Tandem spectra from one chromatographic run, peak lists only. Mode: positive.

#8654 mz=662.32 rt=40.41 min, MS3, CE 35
mz = 258.1753 369.2632 383.3121 386.3016 387.2760 405.3145 490.3231 510.1872 515.2264 516.3359 528.2222 530.1674 534.2853 545.0166 599.2330 616.3487 617.3845 626.4473 627.4014 634.4046 644.3210 645.2999
int = 85 146 66 56 96 81 108 52 93 276 65 70 64 69 72 48 72 106 249 64 525 999

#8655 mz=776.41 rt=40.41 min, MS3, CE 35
mz = 240.3447 241.1279 368.4167 405.2674 406.3632 497.3136 498.3056 518.3191 519.3341 616.4168 617.3805 627.2889 628.3531 630.4645 644.2474 645.2977 646.3449 662.4899 663.4296 758.3847 759.3358
int = 54 32 175 40 41 166 197 66 55 113 89 67 52 33 192 999 34 32 46 325 179

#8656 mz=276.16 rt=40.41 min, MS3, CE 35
mz = 188.0627 204.9925 230.1861 258.1367
int = 48 999 58 239

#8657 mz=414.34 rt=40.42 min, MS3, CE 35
mz = 146.0255 159.0669 165.0325 188.0808 193.1183 210.0627 227.1122 228.1151 258.1077 315.2666 323.0663 343.4104 351.2390 357.4295 368.3604 369.3095 370.4615 379.1014 385.2964 386.3253 396.0559 397.2726
int = 35 31 150 68 574 53 155 119 293 181 44 157 184 49 37 193 117 151 897 511 91 999

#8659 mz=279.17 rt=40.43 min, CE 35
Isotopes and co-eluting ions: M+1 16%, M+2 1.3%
mz = 120.0247 132.0072 233.1260 261.0532 262.1746
int = 999 49 290 144 37

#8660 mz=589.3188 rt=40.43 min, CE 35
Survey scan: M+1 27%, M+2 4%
mz = 187.0350 243.0985 272.2094 288.2057 300.1461 318.1733 329.1759 339.2334 383.1135 391.2264 412.1884 413.3088 422.1698 430.2520 431.2944 440.2474 458.2024 535.2399 543.3962 553.3260 570.7123 571.3796
int = 34 36 67 46 80 55 56 34 34 52 85 35 64 141 124 776 999 47 52 213 74 473

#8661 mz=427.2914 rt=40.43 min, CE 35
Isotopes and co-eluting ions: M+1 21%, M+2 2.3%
mz = 198.9546 229.1361 267.1213 312.1063
int = 104 348 131 999

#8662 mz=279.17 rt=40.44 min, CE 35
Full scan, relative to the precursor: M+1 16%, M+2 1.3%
mz = 119.9543 121.0663 131.9669 233.0670 234.1316 261.0363 262.1064
int = 999 382 73 223 208 116 120

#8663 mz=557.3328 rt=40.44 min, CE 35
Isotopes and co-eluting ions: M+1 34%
mz = 228.1015 235.2105 246.1221 277.1389 279.1537 281.1239 316.2891 342.1511 345.1906 395.2009 440.1918 458.2299 511.1836 522.1562 539.2939 540.2432 548.2532
int = 70 30 48 265 864 765 419 57 70 115 999 31 77 31 682 57 49

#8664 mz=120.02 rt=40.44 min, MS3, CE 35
mz = 93.0327 103.0916
int = 999 369

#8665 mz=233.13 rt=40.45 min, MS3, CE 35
mz = 85.9982 119.9882 188.0726
int = 190 999 62

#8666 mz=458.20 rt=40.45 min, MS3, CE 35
mz = 186.9491 227.1629 272.1532 288.2667 300.2405 412.4318 422.2266 430.2050 440.3200
int = 33 46 58 162 32 41 46 62 999

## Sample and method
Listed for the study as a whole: food metagenome, blank sample
Mass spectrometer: LTQ-FT (Thermo Fisher Scientific)
Sample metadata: organism: food metagenome; food: Natto
Title: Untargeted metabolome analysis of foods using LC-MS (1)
